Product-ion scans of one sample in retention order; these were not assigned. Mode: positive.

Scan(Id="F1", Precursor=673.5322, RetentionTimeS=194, mass=[329.2414,367.2859,389.2668,613.4101,613.4929,631.4995,631.5405,673.5364], relInt=[930,146,43,62,163,38,28,1000])

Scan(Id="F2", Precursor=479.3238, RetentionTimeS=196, mass=[59.0628,88.1129,89.1156,413.2585,443.3548,461.4007,479.3247], relInt=[226,808,174,28,31,28,1000])

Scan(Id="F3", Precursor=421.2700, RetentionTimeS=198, mass=[59.0636,113.0004,143.1165,169.0255,257.0026,338.9693,339.2060,361.1597,386.3331,389.2962,403.3516,404.1525,404.3329,421.2760], relInt=[40,98,45,511,36,29,55,32,142,40,74,31,47,1000])

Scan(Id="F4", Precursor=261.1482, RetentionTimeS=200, mass=[98.9771,99.9746,99.9819,139.9979,141.0042,141.0429,159.0001,159.0339,160.0013,160.0358,201.0631], relInt=[1000,118,340,256,420,93,99,347,199,99,752])

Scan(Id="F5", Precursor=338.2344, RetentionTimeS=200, mass=[59.0639,60.0647,60.0845,69.0710,97.0668,121.1002,149.1311,163.1500,191.1786,246.1814,256.2634,279.1602,303.3007,321.3134], relInt=[1000,238,119,62,87,93,93,86,81,92,158,70,203,506])

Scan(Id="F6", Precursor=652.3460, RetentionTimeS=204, mass=[88.1128,261.1242,262.1163,592.3895,592.4270,599.5043,617.5193,635.2863,635.3283,635.3685,635.3890,652.3519], relInt=[124,7,13,19,7,12,12,11,8,7,11,1000])

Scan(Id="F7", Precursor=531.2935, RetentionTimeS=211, mass=[119.0855,133.0641,135.0778,235.1449,243.1027,263.1289,307.1170,397.1984,411.1778,417.3698,514.3593,529.5871], relInt=[1000,292,37,83,94,94,105,275,176,53,37,51])

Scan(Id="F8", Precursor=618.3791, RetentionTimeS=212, mass=[88.1128,228.1630,282.2628,337.2368,411.1818,425.3370,441.3172,559.1639,583.4816,600.4922,601.4033,601.4823,609.9237,618.3782], relInt=[110,8,8,20,8,13,16,24,12,12,22,12,12,1000])

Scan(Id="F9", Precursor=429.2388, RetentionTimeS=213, mass=[59.0631,137.1016,165.0896,179.0978,205.1274,362.3189,376.3617,412.3421,412.3720,429.2364], relInt=[14,7,147,6,5,8,7,11,18,1000])

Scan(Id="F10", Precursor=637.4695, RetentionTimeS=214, mass=[59.0619,337.0258,342.1027,415.2431,525.1833,533.2878,577.2387,577.3510,577.4035,579.4199,581.2455,596.3903,601.4161,637.4633], relInt=[173,52,95,39,101,44,46,91,46,80,598,46,293,1000])

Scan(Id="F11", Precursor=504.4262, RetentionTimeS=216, mass=[59.0625,165.0907,428.3644,446.3760,469.3459,504.4295], relInt=[35,36,1000,484,90,611])

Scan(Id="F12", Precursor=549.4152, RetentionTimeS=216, mass=[89.0610,119.0864,133.0853,177.1128,221.1312,251.2012,280.2383,317.1067,489.2497,532.2819,532.4471,540.8985,541.3994,549.4135], relInt=[36,23,55,43,28,22,37,39,115,108,83,287,29,1000])

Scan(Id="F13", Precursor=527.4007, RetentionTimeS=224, mass=[89.0627,133.0841,155.1017,177.1098,199.1233,243.1502,309.1852,377.8149,384.2420,392.7425,510.3849,518.8879,519.4023,527.4028], relInt=[27,35,17,44,21,17,18,14,18,29,28,224,23,1000])

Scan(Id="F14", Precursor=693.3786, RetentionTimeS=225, mass=[59.0622,301.1401,302.1421,303.1480,413.2648,414.2682,415.2709,633.2679,633.2939,633.4391,635.3201,676.4025,693.3829], relInt=[24,64,70,48,120,233,205,12,16,14,8,8,1000])

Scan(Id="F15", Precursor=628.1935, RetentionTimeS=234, mass=[207.0334,223.0632,266.9995,281.0513,297.0789,341.0186,355.0701,371.1006,429.0912,445.1184,593.1612,611.1579,611.2858,628.1940], relInt=[64,292,184,195,88,181,865,1000,179,308,77,63,56,986])

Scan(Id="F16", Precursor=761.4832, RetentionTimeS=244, mass=[179.1062,219.1740,688.3924,744.4556,761.4838], relInt=[36,763,36,105,1000])

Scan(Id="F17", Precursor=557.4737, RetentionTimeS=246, mass=[303.2323,371.2381,413.2598,419.4243,437.4300,465.4384,504.4503,521.4608,522.4709,539.4320,539.4597,539.4849,540.2876,540.4303], relInt=[111,148,429,606,1000,407,172,110,219,134,286,156,112,156])

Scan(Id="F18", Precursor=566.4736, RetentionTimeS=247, mass=[88.1125,369.3519,531.4568,566.4757], relInt=[75,1000,41,487])

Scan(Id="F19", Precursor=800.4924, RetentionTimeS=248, mass=[59.0621,149.0232,150.0269,167.0343,279.1568,391.2871,392.2878,393.2898,409.3128,410.2754,413.2776,725.5120,740.4360,800.4979], relInt=[27,82,41,23,55,247,380,224,22,26,25,22,24,1000])

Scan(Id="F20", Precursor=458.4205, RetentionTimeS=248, mass=[88.0743,88.1131,173.0406,281.2469,315.1775,398.2945,409.4083,416.3400,423.3780,441.3235,441.3752,458.4222], relInt=[40,1000,32,51,102,251,49,49,74,112,63,941])

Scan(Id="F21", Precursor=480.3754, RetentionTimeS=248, mass=[88.1130,89.1166,153.0568,165.0860,167.9928,294.2133,308.2230,321.2372,392.2903,392.3358,420.3645,462.3999,463.3886,480.3824], relInt=[315,151,30,26,34,33,46,34,29,48,105,26,31,1000])

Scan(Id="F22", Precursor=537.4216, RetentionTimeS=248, mass=[59.0613,147.0908,147.1567,281.0445,282.0463,337.1997,477.3142,479.2573,537.4271], relInt=[168,10,14,7,40,14,17,9,1000])

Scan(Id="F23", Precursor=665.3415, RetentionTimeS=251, mass=[119.0843,133.0636,235.1456,237.1628,251.1422,279.1213,307.1168,411.1747,429.1901,441.1869,545.2609,603.4286,605.4291,665.3463], relInt=[111,104,61,220,24,95,31,105,57,48,39,45,36,1000])

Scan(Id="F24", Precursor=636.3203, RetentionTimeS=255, mass=[589.2849,619.2947,636.3215], relInt=[101,1000,143])

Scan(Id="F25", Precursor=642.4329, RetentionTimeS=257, mass=[119.0857,211.2048,357.2615,369.2267,473.3304,491.3361,593.5056,604.4410,606.4379,625.4127,625.4875,625.5083,625.5469,642.4391], relInt=[115,96,295,40,112,429,43,47,35,627,43,45,34,1000])

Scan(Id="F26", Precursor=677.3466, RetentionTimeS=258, mass=[59.0622,184.0686,287.1353,543.3740,579.5392,616.1742,617.1786,617.3355,617.3752,617.4278,619.4088,633.2347,641.4523,677.3492], relInt=[58,41,30,48,75,29,360,30,44,366,52,34,30,1000])

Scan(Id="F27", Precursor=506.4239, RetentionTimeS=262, mass=[88.1133,102.1307,116.1437,301.1346,377.0833,377.0965,377.1758,433.1543,471.2361,488.3924,489.2185,489.3128,489.3897,506.4180], relInt=[444,34,65,25,84,24,27,47,53,31,57,181,31,1000])

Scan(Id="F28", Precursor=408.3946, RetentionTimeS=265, mass=[71.0874,113.1324,149.0231,167.0336,261.1500,279.1590,391.2836,408.3912], relInt=[32,34,1000,146,45,106,731,43])

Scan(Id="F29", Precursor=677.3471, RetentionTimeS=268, mass=[59.0627,184.0728,304.3087,321.3161,322.3164,323.3198,338.3414,339.3442,340.3489,579.5281,617.1776,617.4470,619.3983,677.3450], relInt=[42,50,22,26,47,26,207,406,182,35,117,75,17,1000])

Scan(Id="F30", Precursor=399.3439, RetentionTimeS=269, mass=[59.0628,173.0951,175.0106,199.0704,256.9714,299.1592,317.1175,322.3171,338.3401,338.9624,339.3438,340.3441,381.3127,382.3727], relInt=[215,159,143,188,163,371,285,145,254,295,1000,187,456,313])

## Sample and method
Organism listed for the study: Homo sapiens
Sample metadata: neuropathy: no neuropathy; clinical group: Diabetic; method: reversed-phase LC-MS QTOF positive mode
Title: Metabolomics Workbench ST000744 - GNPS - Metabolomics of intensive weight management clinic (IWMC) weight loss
